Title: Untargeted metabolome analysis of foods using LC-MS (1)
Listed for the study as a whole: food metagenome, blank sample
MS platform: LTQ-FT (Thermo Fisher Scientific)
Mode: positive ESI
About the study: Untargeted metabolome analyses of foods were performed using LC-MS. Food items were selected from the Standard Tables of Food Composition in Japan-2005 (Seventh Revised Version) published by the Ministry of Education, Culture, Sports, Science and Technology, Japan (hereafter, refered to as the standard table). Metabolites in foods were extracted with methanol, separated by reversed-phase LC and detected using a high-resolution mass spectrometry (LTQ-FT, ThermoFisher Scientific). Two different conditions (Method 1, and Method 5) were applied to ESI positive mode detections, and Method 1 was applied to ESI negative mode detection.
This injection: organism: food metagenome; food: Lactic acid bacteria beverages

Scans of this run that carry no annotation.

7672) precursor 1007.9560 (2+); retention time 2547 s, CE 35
1944.9807 100
900.0223 59
1913.7838 52
884.9507 49
1997.8534 32
1992.1449 31
990.0581 23
1953.6178 22
1974.8259 19
1946.9015 17
1985.1511 15
918.0270 12
1943.5387 9
1895.3005 9

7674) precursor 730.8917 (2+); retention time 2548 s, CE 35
665.3758 100
656.3361 45
584.3377 30
649.8390 29
640.8444 21
615.8778 19
575.3348 12
856.0275 12
651.4211 12
712.8654 11
1230.6133 10
647.3812 8
851.4005 7
622.9352 6

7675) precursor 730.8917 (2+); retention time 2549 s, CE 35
665.5660 100
656.5635 37
650.0620 30
584.4636 27
615.9333 17
641.0471 17
651.2694 11
575.4772 8
712.7519 8
647.6008 7
607.1755 7
616.5484 6
651.9439 5
1230.6451 5

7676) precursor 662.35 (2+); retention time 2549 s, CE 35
860.4935 100
1023.5920 39
861.5521 39
616.3348 22
512.5102 21
463.1299 20
1024.5286 19
562.0838 18
707.3283 16
300.0752 12
435.1986 10
1122.5519 7
255.1078 6
617.3621 5

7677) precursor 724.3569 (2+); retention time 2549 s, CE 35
700.3734 100
854.5378 69
955.0379 49
685.1454 47
879.0558 42
769.2436 41
659.9055 40
845.1326 37
646.7823 34
1293.0118 33
648.1861 31
623.8936 30
815.3676 30
716.3806 28

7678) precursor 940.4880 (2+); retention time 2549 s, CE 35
1522.8147 100
1523.9016 77
874.8034 36
1173.6178 35
709.5833 35
790.9658 32
1417.7552 26
358.1391 24
791.5739 19
1418.9390 17
707.4266 17
341.4091 9
1060.6368 9
865.6983 9

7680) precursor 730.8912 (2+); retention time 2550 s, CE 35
665.3937 100
656.3578 37
584.4338 27
649.9105 26
640.9585 22
615.8650 19
575.4496 11
651.2957 10
712.8184 9
1230.6639 8
606.9459 6
647.3253 6
711.2991 6
642.5548 5

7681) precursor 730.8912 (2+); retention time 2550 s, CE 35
665.5585 100
649.9931 33
584.4951 29
656.3831 26
640.9585 22
657.0153 16
615.8644 13
575.3643 12
651.5576 10
616.4670 7
1230.5804 6
647.5323 6
713.2798 6
712.6161 6

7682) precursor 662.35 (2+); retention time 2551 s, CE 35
860.5862 100
861.4709 38
1023.5632 35
616.3723 22
463.1382 22
561.9776 17
512.5350 17
707.3821 17
1024.5927 16
300.1517 14
435.3737 7
1122.4604 6
617.4078 5
430.9558 5

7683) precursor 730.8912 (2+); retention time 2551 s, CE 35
665.6116 100
650.0660 32
584.5607 28
641.0569 24
656.3745 23
616.0829 19
657.0932 16
575.6444 11
651.3701 8
712.9697 8
666.5159 5
647.6445 4
1230.6359 4
606.9437 4

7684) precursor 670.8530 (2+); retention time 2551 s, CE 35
878.5469 100
634.4728 25
521.5065 22
879.5417 18
1041.5137 18
707.3881 16
463.3417 11
570.7944 8
300.0397 8
1042.7791 6
439.8318 5
417.9971 4
435.2865 3
781.4677 3

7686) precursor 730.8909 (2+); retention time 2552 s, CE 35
665.3968 100
656.4089 40
649.8007 31
584.3795 28
640.8578 21
615.8770 20
575.4764 11
712.8375 9
1230.5082 9
651.3979 8
606.9041 6
1067.6326 6
557.4069 6
647.4346 5

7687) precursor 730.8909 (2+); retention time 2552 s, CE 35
665.5734 100
656.3728 31
649.9684 28
584.4316 27
641.0367 25
616.0463 20
575.5101 9
651.5110 9
657.0139 9
607.2020 7
712.8527 6
1230.6718 6
557.5020 5
647.3393 4

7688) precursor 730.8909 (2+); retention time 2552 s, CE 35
665.6741 100
656.5954 36
650.1667 29
641.1514 24
584.4254 21
615.8982 12
585.1431 10
713.1415 9
616.5430 8
647.5698 7
575.3665 7
651.4405 6
711.3974 6
652.0756 5

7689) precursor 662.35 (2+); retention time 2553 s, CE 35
860.4759 100
1023.5259 38
861.5710 35
616.4591 22
1024.6396 22
463.1421 18
512.5092 17
300.1159 16
707.3690 15
561.7663 12
435.2478 9
255.0144 7
1122.5018 7
431.0578 6

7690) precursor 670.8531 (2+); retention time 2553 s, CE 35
878.5244 100
634.3872 29
521.4600 23
1041.5417 19
707.3111 16
879.6157 14
463.2394 13
300.1590 9
570.7753 9
435.3506 7
1042.6245 5
439.7295 4
255.0497 4
418.3367 4

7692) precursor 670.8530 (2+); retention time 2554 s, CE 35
878.5396 100
634.4411 32
521.3507 30
1041.6309 23
707.3882 23
463.2643 15
879.6077 14
570.9753 11
300.0760 9
435.2819 6
439.8205 6
689.5180 4
255.1068 4
418.3461 4

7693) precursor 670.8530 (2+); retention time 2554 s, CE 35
878.5469 100
521.5373 40
879.5332 38
634.4129 31
1041.5521 20
707.3939 18
463.1740 18
571.0972 12
300.1636 12
1042.5809 11
435.2202 9
635.4430 9
708.3901 7
439.9716 5

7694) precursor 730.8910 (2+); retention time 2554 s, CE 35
665.3974 100
666.0142 70
650.0356 49
584.5509 43
656.3965 36
657.0059 29
641.0726 28
616.1364 25
575.5923 14
651.3172 11
712.8784 11
647.6384 9
1230.7139 8
601.2398 7

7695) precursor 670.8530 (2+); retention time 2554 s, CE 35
878.5239 100
879.5613 56
634.4694 36
1041.6694 22
463.1946 21
521.3699 20
707.4269 20
522.0198 20
571.1229 16
300.1169 13
635.4655 12
880.5298 12
1042.5946 12
440.0800 10

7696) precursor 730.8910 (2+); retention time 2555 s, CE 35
666.0225 100
650.3602 28
656.8220 27
584.7590 22
641.3215 18
616.3113 11
657.5588 9
651.0493 8
652.0801 8
713.6070 8
585.5112 7
575.8297 7
616.9755 5
641.9802 5

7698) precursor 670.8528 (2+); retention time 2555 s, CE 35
878.5638 100
879.5478 42
634.4186 36
521.4789 33
707.3904 24
1041.5814 22
463.1283 18
570.9160 14
300.0655 13
1042.6401 11
635.5628 9
435.2803 8
708.4960 6
255.1299 6

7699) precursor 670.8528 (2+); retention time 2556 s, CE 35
878.5397 100
879.5696 55
521.6531 42
634.4267 36
1041.5798 21
707.3814 21
463.1777 20
300.1362 15
1042.5776 13
880.4835 13
635.4966 12
570.8236 10
708.3825 10
571.4814 10

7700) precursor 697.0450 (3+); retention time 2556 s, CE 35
907.3425 100
761.7603 48
825.8414 24
908.2090 19
605.3682 17
733.2798 15
1996.7849 14
1932.6088 7
1952.4509 6
1990.6873 6
816.8933 6
762.6641 6
817.5178 5
1917.9503 5

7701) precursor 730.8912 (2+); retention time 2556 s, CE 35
666.0200 100
650.5120 39
656.9841 36
641.5295 24
584.8320 19
616.3179 14
575.7632 8
585.5332 7
713.3381 6
651.8885 6
1231.5912 5
647.8420 5
617.0226 4
623.3265 4

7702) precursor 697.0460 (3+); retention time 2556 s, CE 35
907.3091 100
1996.2870 79
761.7197 46
733.2630 13
825.5280 13
817.0540 12
605.3480 11
1998.0868 11
826.1808 10
1976.5067 9
1987.2015 9
1943.3829 7
1942.7581 6
1839.0310 4

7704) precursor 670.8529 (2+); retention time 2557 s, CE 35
878.5136 100
879.5339 38
634.4252 37
521.5212 36
707.3778 22
463.1981 20
1041.6282 20
571.0258 14
300.0178 12
1042.5955 10
435.2288 10
708.3482 8
440.0240 7
635.4911 7

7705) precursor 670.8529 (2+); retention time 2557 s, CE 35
878.5589 100
879.5218 55
521.5464 38
634.4429 36
707.3824 26
1041.5520 24
463.1830 23
571.0353 17
1042.5569 17
635.4183 15
300.0984 15
708.3716 11
880.5647 10
435.2498 10

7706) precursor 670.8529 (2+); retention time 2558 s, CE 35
879.5184 100
878.5157 50
521.7462 36
880.5490 30
1042.6049 29
634.4897 28
635.4754 23
571.4774 18
708.3952 18
707.4039 17
463.1765 16
300.0607 12
522.4722 12
464.1731 11

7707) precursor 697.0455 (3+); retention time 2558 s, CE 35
907.3126 100
1986.7714 87
761.5087 27
762.2455 27
1988.5134 25
825.8715 23
1979.2063 19
908.1582 18
1972.4509 18
1872.9154 16
605.2896 16
1974.2371 14
1981.0055 10
631.9310 10

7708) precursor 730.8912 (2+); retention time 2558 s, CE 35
665.8651 100
666.5629 46
657.0451 43
650.3646 41
584.9343 33
641.5366 32
616.4595 22
651.0925 12
713.7289 10
647.9556 9
575.8222 8
651.8688 8
607.8863 6
535.6015 5

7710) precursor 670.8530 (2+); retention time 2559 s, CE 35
879.5436 100
878.5513 52
521.7454 39
880.4953 32
1042.5646 28
634.4274 26
635.4313 25
571.2563 21
463.1605 19
708.4383 18
300.1212 15
464.2542 15
707.5072 14
522.5180 14

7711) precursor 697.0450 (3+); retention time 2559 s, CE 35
1980.5120 100
907.3947 95
1869.4855 43
1905.9480 40
761.7308 38
1964.8422 23
605.2081 19
908.1989 19
817.1827 17
825.9327 14
1936.7006 13
733.6546 13
631.8480 12
1969.1757 11

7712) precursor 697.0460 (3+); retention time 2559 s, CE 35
907.2703 100
761.6647 40
825.7318 26
605.1917 17
733.1634 14
1829.3728 13
817.0861 11
889.7641 6
277.0385 5
1952.9796 4
817.7139 4
249.0602 4
682.3585 3
762.7551 3

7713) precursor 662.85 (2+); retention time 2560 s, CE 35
860.4751 100
861.5054 82
1023.5977 34
616.3532 31
463.1586 26
1024.5638 26
512.5703 24
562.0319 23
862.5450 17
707.3729 16
300.1191 14
435.2429 13
617.4554 13
708.5508 12

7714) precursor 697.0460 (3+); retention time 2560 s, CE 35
907.3658 100
761.7597 45
908.1442 34
825.8638 34
605.4301 24
762.5066 15
733.1517 12
689.3963 11
817.7520 11
631.8428 10
1988.0818 9
277.0581 8
1997.5291 6
618.1903 6

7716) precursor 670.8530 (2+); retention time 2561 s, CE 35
879.5535 100
878.5217 50
521.7879 35
880.5251 31
1042.5778 27
635.4337 24
634.4512 24
708.4054 20
463.1613 17
571.3655 16
707.4487 13
300.0665 13
522.4403 12
1043.6124 11

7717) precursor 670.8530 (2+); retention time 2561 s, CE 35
880.5440 100
881.5506 82
879.5655 57
522.1653 33
522.8685 31
1044.6635 31
572.1508 24
635.4465 22
636.4081 22
1043.5499 20
464.1779 20
878.5880 20
709.5058 15
300.0517 14

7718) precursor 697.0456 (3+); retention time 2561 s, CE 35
907.2667 100
761.7429 48
1996.1344 18
825.7662 17
733.2097 16
605.2955 15
1919.0221 13
1881.2728 13
817.1397 12
1962.3522 7
1979.1744 5
1950.0548 5
277.2467 4
1968.4059 4

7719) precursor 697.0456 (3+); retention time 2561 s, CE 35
907.3414 100
1913.7206 36
908.2849 33
762.2377 27
1970.3815 26
825.8557 21
761.5037 20
605.3915 19
632.0359 17
817.2279 15
1979.5692 13
733.2977 11
1990.5281 10
689.5096 7

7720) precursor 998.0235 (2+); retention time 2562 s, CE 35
1751.9147 100
1303.6656 76
1974.8264 63
1752.8995 60
1466.7792 44
1980.8566 43
1972.5720 38
1304.6578 33
1970.1940 33
1983.7302 32
1059.5720 29
1467.8757 27
1798.2498 22
1989.6764 21

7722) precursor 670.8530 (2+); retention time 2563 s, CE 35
881.5449 100
880.5706 99
879.7310 83
522.7338 69
1044.5792 40
635.4479 40
572.1854 36
636.4504 32
1043.5737 29
709.3884 28
464.1929 22
878.6646 22
634.4362 20
521.8884 18

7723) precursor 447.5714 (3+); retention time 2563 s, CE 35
634.4279 100
317.7866 97
707.3418 61
560.3875 58
570.7705 57
354.1031 38
521.3268 15
571.4172 12
561.6416 11
537.4548 11
340.2145 10
463.2202 10
439.9710 9
201.1525 8

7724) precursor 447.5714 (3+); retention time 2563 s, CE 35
317.7986 100
634.4307 72
571.0339 58
560.3429 46
707.3627 37
354.0862 32
561.5074 15
635.5271 13
521.3991 12
708.3935 8
431.3514 7
480.4120 7
340.2094 6
201.0114 6

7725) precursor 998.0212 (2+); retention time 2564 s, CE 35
1751.9669 100
1303.7240 75
1752.9641 74
1466.7660 50
1304.6969 34
1945.1979 29
1059.6086 29
1955.3597 29
1467.7863 28
867.6598 19
1957.4908 18
980.2667 18
883.8116 16
1897.2111 15

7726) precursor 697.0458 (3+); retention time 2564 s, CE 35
907.2890 100
1910.0715 69
761.8063 57
1938.5038 33
632.0244 30
908.1297 26
605.3401 24
1962.1920 23
1981.2297 22
817.2832 17
689.4892 17
826.2812 15
825.5138 14
1982.4467 13

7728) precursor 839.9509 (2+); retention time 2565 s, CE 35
1435.7825 100
652.5707 57
734.0461 44
1059.4784 31
1303.7538 20
1436.9712 16
1060.6638 12
718.7745 6
1223.7340 6
767.0932 5
244.2420 5
1304.7762 5
808.9379 5
792.4608 5

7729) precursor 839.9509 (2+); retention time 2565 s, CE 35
652.6277 100
1435.7770 96
1436.7260 70
733.8658 43
1060.6228 31
1059.5732 29
734.4942 29
1303.7687 17
1304.7726 15
767.1620 14
244.0854 12
984.4315 9
799.3188 9
695.4988 9

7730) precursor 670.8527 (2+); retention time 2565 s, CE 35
880.5356 100
881.4903 81
879.5776 64
522.9125 30
522.2022 28
1044.5890 27
635.4845 24
636.4859 24
572.3814 23
709.3946 18
708.4495 16
1043.5259 16
878.4976 15
464.2159 14

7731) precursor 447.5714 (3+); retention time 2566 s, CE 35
634.4535 100
317.7440 94
560.3632 76
570.7526 58
707.4349 55
354.1908 35
521.6089 21
439.9992 13
340.2339 13
201.0741 10
430.2030 8
689.4044 7
537.4150 7
431.2142 7

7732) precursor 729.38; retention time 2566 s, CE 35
579.3796 100
580.0267 50
671.1064 47
629.1396 35
707.3223 32
463.1335 31
498.0063 30
435.3897 25
300.1945 22
708.4484 15
418.1089 13
449.3798 11
255.0880 10
711.4833 10

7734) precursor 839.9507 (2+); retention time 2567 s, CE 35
1435.7760 100
652.5884 81
1436.8324 70
734.1409 59
1059.5677 34
1060.5973 25
1303.7424 22
1304.8531 14
767.1953 13
244.1467 10
718.5740 9
620.3332 8
1223.7659 6
643.7081 5

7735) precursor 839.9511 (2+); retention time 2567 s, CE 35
1435.7512 100
652.4435 46
733.9638 37
1059.6514 25
1436.9089 20
1303.7561 17
1060.5803 12
1223.7418 10
244.0695 7
620.2972 6
767.0632 6
530.4191 5
695.4860 4
653.4952 3

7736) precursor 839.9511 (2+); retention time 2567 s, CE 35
1435.7272 100
652.6334 73
1436.8124 67
734.1666 55
1059.6138 31
1437.7731 27
1060.6154 23
1303.8014 15
1304.8030 10
1061.6575 9
620.3376 9
653.4540 9
244.1298 8
767.8915 8

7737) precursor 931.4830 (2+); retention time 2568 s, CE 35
1522.7472 100
782.2437 84
1523.7719 76
1399.7943 66
700.5161 55
1400.7816 48
1155.6396 40
340.2487 28
831.7310 25
1156.6628 22
916.2001 19
1223.8206 14
1524.8184 13
1758.5470 12

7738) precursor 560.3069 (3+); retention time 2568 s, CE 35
718.6599 100
652.7231 22
734.1572 21
709.8205 19
244.1046 13
669.4147 8
489.7475 7
767.1286 6
661.7758 5
735.0248 5
704.4367 5
612.3063 4
705.6396 4
719.6519 4

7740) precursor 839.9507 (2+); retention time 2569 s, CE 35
1435.7448 100
734.1220 45
652.4177 43
1303.6953 23
1059.5885 23
1436.7906 20
653.0685 14
1060.6605 9
767.0489 8
1223.7733 7
530.4394 5
244.0761 5
984.6548 5
695.4676 4

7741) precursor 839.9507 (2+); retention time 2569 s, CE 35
1435.7726 100
652.6367 99
1436.8424 77
733.9283 31
1059.5989 26
1303.7218 21
1060.6523 20
734.6074 18
767.2142 11
1304.8146 10
620.4173 9
1223.7242 8
530.6038 8
244.0828 6

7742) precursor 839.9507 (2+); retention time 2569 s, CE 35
1435.8026 100
652.6758 77
1436.8147 75
734.1722 67
1437.8766 26
1060.5737 25
1059.4899 24
1303.6466 15
653.6151 13
735.0606 13
620.4268 12
1304.8435 10
1061.7192 10
1224.6360 9

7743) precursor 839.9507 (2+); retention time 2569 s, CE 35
1436.8412 100
653.1312 58
1437.8234 52
734.3635 51
1436.1849 32
1060.6526 25
652.5264 23
735.2484 17
1304.6901 12
1059.5867 11
1061.6334 10
767.5049 9
1438.9080 8
1305.6240 7

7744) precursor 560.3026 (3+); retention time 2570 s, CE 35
718.7699 100
733.8990 17
734.6384 16
652.3892 12
652.9910 11
709.7432 9
489.9450 9
244.2176 9
669.0668 5
704.6872 4
766.9526 3
637.2681 3
767.5710 3
376.2170 3

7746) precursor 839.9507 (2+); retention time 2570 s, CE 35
1435.7751 100
1436.8059 80
652.4729 65
734.1603 58
653.0905 47
1059.5706 31
1060.6404 26
1437.8226 25
1303.7181 20
1304.7264 13
244.2093 11
735.0100 10
767.2775 8
1061.6880 7

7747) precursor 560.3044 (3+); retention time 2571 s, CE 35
718.6448 100
734.2291 30
652.4254 11
653.1137 10
244.0584 9
709.6757 9
490.0147 8
704.7271 7
719.5043 6
767.2498 6
668.8814 4
669.6221 3
612.7106 2
637.1017 2

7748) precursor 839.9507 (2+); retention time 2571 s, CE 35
1436.8043 100
652.9675 61
734.6267 52
1437.7579 39
1060.6147 23
1435.7523 14
1304.7946 13
1061.6283 12
1059.6917 10
530.7392 9
1438.7927 8
767.6181 6
1305.7228 6
735.5707 6

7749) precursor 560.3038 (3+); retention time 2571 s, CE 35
718.5532 100
734.0959 35
652.5458 16
709.6488 11
244.1281 9
489.7298 6
668.8366 5
704.4539 5
766.9354 4
637.0041 3
530.5753 3
612.6036 2
669.4750 2
661.8566 2

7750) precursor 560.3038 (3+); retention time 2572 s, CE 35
718.6697 100
734.6545 21
734.0121 18
719.5212 17
652.4623 12
244.1335 12
709.7596 12
653.0838 9
489.7735 8
767.2213 6
668.9782 4
637.1565 3
710.5862 3
705.0974 3

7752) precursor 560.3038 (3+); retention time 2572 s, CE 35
718.5561 100
652.5378 20
733.9696 19
244.2173 10
709.4613 6
734.6649 6
767.1033 6
489.7540 6
710.1460 5
704.5589 5
669.0128 4
637.0181 3
612.4351 2
331.2359 2

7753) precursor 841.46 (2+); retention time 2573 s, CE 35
1436.8102 100
652.8444 63
1437.8051 47
734.3685 40
735.0988 35
653.5661 26
1060.6423 24
1304.7357 21
1059.7529 18
1435.7631 15
1061.6381 13
1438.9760 12
244.2422 8
1305.6500 7

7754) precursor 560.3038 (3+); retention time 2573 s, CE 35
719.0818 100
718.4123 96
734.1654 47
652.6568 41
244.0875 19
734.9875 17
710.0755 17
489.7809 14
767.2751 11
704.7712 6
653.5435 6
669.6151 6
709.3350 5
720.1281 5

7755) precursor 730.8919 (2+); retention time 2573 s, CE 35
665.4511 100
656.4350 37
584.4074 36
615.9835 26
649.8181 25
703.8414 23
640.8582 20
712.7180 15
575.3116 15
651.4316 11
647.3345 10
622.8557 8
1067.7537 8
1230.6874 7

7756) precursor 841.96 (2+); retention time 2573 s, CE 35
1437.8171 100
735.0950 50
653.4910 41
1438.7700 37
1436.9363 36
652.8862 33
1305.7550 19
1060.7543 18
654.1721 17
1061.7017 16
1062.6064 10
734.3874 9
1059.8857 9
767.8656 9

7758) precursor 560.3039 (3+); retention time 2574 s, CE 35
718.6049 100
734.1740 23
652.5786 17
709.6903 10
244.1282 9
704.7648 8
489.7759 8
669.0020 6
637.1649 4
612.6844 3
662.0022 2
767.0347 2

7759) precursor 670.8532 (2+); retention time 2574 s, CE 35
878.4925 100
634.3825 37
521.4249 34
1041.5261 24
707.3763 21
879.5175 21
463.2128 16
570.8729 12
300.1631 9
1042.6985 8
435.3381 6
635.5217 6
255.1105 5
439.8887 5

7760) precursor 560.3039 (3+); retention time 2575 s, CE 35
718.4112 100
719.1313 75
734.2192 40
652.6437 29
244.1733 15
767.2357 12
489.7637 11
709.8973 11
735.0495 9
705.0513 6
653.5070 5
704.3409 4
637.0832 4
662.1099 4

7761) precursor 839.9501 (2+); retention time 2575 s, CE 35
1437.8070 100
653.3005 66
735.1580 49
1438.8047 29
1436.6835 27
1061.5618 21
1060.6771 19
734.5533 17
654.0441 16
652.6182 13
1305.7128 11
768.0173 10
1062.7578 9
1304.7327 9

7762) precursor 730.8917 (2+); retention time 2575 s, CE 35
665.5034 100
649.8928 62
651.4370 53
700.6223 38
712.7965 30
638.1010 29
796.2594 25
706.3232 25
961.0762 24
584.4540 22
882.5232 19
789.6917 19
534.9531 17
656.2366 16

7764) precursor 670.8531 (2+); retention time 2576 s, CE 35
878.5386 100
634.4196 31
521.4022 31
879.6157 24
1041.5366 19
707.4170 17
463.1750 16
300.2161 12
570.7650 11
1042.5823 10
435.2859 8
781.4269 6
635.5004 4
708.3896 4

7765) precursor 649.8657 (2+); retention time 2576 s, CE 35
584.3143 100
575.3576 32
534.8066 15
732.4282 11
1068.5525 10
567.5824 8
570.5415 8
631.8801 7
905.5244 7
585.0428 5
566.7914 4
561.5118 4
622.7947 3
525.7991 2

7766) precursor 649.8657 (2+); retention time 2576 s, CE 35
584.5495 100
575.5460 28
535.0636 20
567.2848 9
1068.6061 8
570.4240 8
732.4348 7
525.9987 4
905.5416 3
1069.7051 3
631.8514 3
733.5078 3
632.4572 2

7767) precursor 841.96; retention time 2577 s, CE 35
653.4560 100
735.2328 90
652.8086 54
654.1985 28
734.4681 24
767.9903 19
736.1051 11
244.1211 11
621.2961 10
823.5028 10
759.2206 9
818.4680 7
531.8842 6
620.4794 6

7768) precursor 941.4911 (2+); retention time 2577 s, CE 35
1855.8060 100
710.3564 94
883.5536 86
1419.8820 76
1638.6971 66
1841.3303 65
1722.1110 61
1174.7908 57
1680.0963 52
791.9214 49
1175.8062 40
1523.8885 40
1639.7169 38
923.0287 35

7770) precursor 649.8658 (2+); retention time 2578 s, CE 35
584.3436 100
575.3289 26
534.8810 20
1068.5690 13
732.4175 10
570.3671 9
567.3698 7
631.8499 7
905.4396 5
525.8455 3
566.3353 2

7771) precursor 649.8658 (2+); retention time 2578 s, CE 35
584.5258 100
575.5188 28
535.0279 22
1068.5756 8
570.5401 8
732.4617 7
567.3804 7
632.0288 6
905.4462 4
525.9897 3
1069.6117 3
561.5331 3
733.4782 2
566.4605 2

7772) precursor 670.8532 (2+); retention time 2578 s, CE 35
878.5093 100
634.4143 28
521.4006 28
879.5898 22
1041.5728 18
707.3669 18
463.1411 17
570.8704 10
435.3049 8
1042.7122 7
300.1421 7
605.2084 7
635.4450 6
418.1210 5

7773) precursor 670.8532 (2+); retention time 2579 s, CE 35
878.5168 100
879.4632 51
634.4339 32
521.5042 31
1041.6099 21
707.3408 21
463.2783 20
1042.5526 14
300.0575 11
635.5073 10
571.4443 9
435.2180 9
570.8150 8
708.3580 7

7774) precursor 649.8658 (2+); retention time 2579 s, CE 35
584.7653 100
575.6806 21
535.1794 16
570.6485 6
632.1806 6
1069.5570 5
732.4184 5
567.4272 4
1068.5120 4
733.4543 4
576.5458 3
566.7446 2

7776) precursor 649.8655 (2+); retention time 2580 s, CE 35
584.3513 100
575.3825 28
534.8149 21
1068.6125 12
732.4276 9
570.3528 9
631.9005 7
567.4783 7
905.5954 4
525.8828 3
777.5321 3
566.5297 3
1050.5911 3
561.5195 3

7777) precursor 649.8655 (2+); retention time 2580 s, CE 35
584.5179 100
575.5151 25
534.8643 14
570.4716 8
732.3953 8
1068.5846 6
567.3625 6
535.4908 6
631.8120 4
566.4586 3
632.4509 3
526.0209 3
905.5706 3
1069.6943 3

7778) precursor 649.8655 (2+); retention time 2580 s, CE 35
584.7042 100
575.6932 28
535.1540 16
570.6674 8
567.1517 7
732.4195 5
1068.5398 5
632.6590 4
1069.4880 4
733.4354 3
631.8499 3
576.5430 2

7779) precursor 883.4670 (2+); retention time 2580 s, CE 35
1522.7306 100
1523.9377 89
1303.7227 48
1059.5476 40
733.9453 36
1304.7267 28
652.3854 21
734.6232 20
1060.6282 17
707.4100 13
653.0070 13
810.6034 11
783.7728 9
1042.1023 8

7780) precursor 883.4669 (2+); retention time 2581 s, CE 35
1522.7802 100
1303.6804 39
1059.5853 28
733.9371 26
652.3990 19
1523.8429 14
707.4890 9
810.5409 7
1223.7693 6
1060.7114 6
1466.7653 5
1304.7756 5
762.0367 5
1206.6696 4
